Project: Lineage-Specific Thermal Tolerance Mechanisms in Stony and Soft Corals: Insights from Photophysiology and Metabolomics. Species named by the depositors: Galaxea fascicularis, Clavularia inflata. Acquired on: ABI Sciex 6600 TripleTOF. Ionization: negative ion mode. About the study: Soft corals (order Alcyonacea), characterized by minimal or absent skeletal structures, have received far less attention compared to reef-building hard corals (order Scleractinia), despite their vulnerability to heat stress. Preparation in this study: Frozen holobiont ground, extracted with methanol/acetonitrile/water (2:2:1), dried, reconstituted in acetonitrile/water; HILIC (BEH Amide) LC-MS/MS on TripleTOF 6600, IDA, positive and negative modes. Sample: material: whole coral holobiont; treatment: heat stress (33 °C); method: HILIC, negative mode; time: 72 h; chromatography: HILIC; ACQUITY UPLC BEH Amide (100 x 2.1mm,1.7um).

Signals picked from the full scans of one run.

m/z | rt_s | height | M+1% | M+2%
261.049 | 47 | 1.1e4 | - | -
241.001 | 47 | 9.3e3 | - | -
311.113 | 47 | 7.3e3 | - | -
195.032 | 47 | 6.4e3 | - | -
146.060 | 47 | 4.9e3 | - | -
132.044 | 47 | 3.7e3 | - | -
371.187 | 47 | 4.5e4 | - | -
330.215 | 47 | 1.9e4 | - | -
304.059 | 47 | 1.7e4 | - | -
308.123 | 47 | 1.5e4 | - | -
339.081 | 47 | 1.2e4 | - | -
306.054 | 47 | 7.2e3 | - | -
187.051 | 47 | 5.4e3 | - | -
267.145 | 47 | 3.5e3 | - | -
302.271 | 48 | 4.5e4 | - | -
668.362 | 48 | 4.3e4 | - | -
309.277 | 48 | 4.2e4 | 17 | -
474.281 | 48 | 3.7e4 | - | -
604.420 | 48 | 3.2e4 | - | -
492.293 | 48 | 3.1e4 | - | -
476.274 | 48 | 2.9e4 | - | -
311.293 | 48 | 2.4e4 | - | -
251.051 | 48 | 1.8e4 | - | -
262.070 | 48 | 1.3e4 | - | -
255.062 | 48 | 1.1e4 | - | -
462.288 | 48 | 1.0e4 | - | -
154.050 | 48 | 9.8e3 | - | -
355.070 | 48 | 7.7e3 | - | -
250.144 | 48 | 7.5e3 | - | -
172.040 | 48 | 5.3e3 | - | -
364.113 | 49 | 3.8e4 | - | -
293.247 | 49 | 3.3e4 | - | -
293.112 | 49 | 2.7e4 | - | -
199.052 | 49 | 2.0e4 | - | -
129.018 | 49 | 1.6e4 | - | -
205.195 | 49 | 1.3e4 | - | -
761.518 | 49 | 4.5e4 | - | -
463.049 | 49 | 3.8e4 | - | -
640.330 | 49 | 3.6e4 | - | -
461.052 | 49 | 3.5e4 | - | -
142.050 | 49 | 2.7e4 | - | -
258.230 | 49 | 2.6e4 | - | -
267.231 | 49 | 2.3e4 | - | -
415.010 | 49 | 1.3e4 | - | -
300.262 | 49 | 9.2e3 | - | -
293.178 | 49 | 6.2e3 | - | -
442.256 | 49 | 6.0e3 | - | -
267.097 | 50 | 4.2e4 | - | -
461.050 | 50 | 3.6e4 | - | -
231.210 | 50 | 2.9e4 | - | -
505.077 | 50 | 2.5e4 | - | -
507.077 | 50 | 2.4e4 | - | -
417.008 | 50 | 1.6e4 | - | -
296.077 | 50 | 1.4e4 | - | -
350.004 | 50 | 1.1e4 | - | -
264.967 | 50 | 4.1e3 | - | -
449.035 | 50 | 4.2e4 | 17 | -
447.037 | 50 | 4.0e4 | - | -
249.085 | 50 | 1.6e4 | - | -
159.055 | 50 | 1.1e4 | - | -
339.144 | 50 | 6.2e3 | - | -
406.260 | 51 | 4.4e4 | 28 | -
539.006 | 51 | 3.9e4 | 15 | -
621.196 | 51 | 3.2e4 | - | -
457.080 | 51 | 2.6e4 | - | -
647.228 | 51 | 2.1e4 | - | -
649.226 | 51 | 2.0e4 | - | -
330.107 | 51 | 1.1e4 | - | -
161.071 | 51 | 7.0e3 | - | -
173.002 | 51 | 6.6e3 | - | -
418.257 | 51 | 5.0e3 | - | -
188.081 | 51 | 3.9e3 | - | -
185.011 | 51 | 3.6e3 | - | -
349.236 | 52 | 4.4e4 | - | -
855.519 | 52 | 4.2e4 | 52 | -
627.410 | 52 | 4.1e4 | 50 | 23
537.007 | 52 | 3.2e4 | 16 | -
373.056 | 52 | 2.7e4 | - | -
809.465 | 52 | 2.4e4 | 51 | -
806.461 | 52 | 2.2e4 | - | -
808.462 | 52 | 2.2e4 | - | -
226.021 | 52 | 1.4e4 | - | -
475.035 | 52 | 1.1e4 | - | -
391.029 | 52 | 3.7e4 | - | -
389.032 | 52 | 3.6e4 | - | -
458.073 | 52 | 3.6e4 | 22 | -
375.017 | 52 | 3.4e4 | - | -
377.015 | 52 | 3.3e4 | - | -
341.210 | 52 | 3.2e4 | - | -
343.047 | 52 | 2.9e4 | - | -
341.048 | 52 | 2.6e4 | - | -
246.061 | 52 | 1.8e4 | - | -
446.038 | 52 | 1.2e4 | - | -
232.044 | 52 | 1.1e4 | - | -
444.039 | 52 | 1.0e4 | - | -
651.223 | 52 | 1.0e4 | - | -
261.123 | 52 | 8.4e3 | - | -
536.184 | 52 | 8.2e3 | - | -
455.023 | 52 | 5.8e3 | - | -
249.081 | 52 | 5.5e3 | - | -
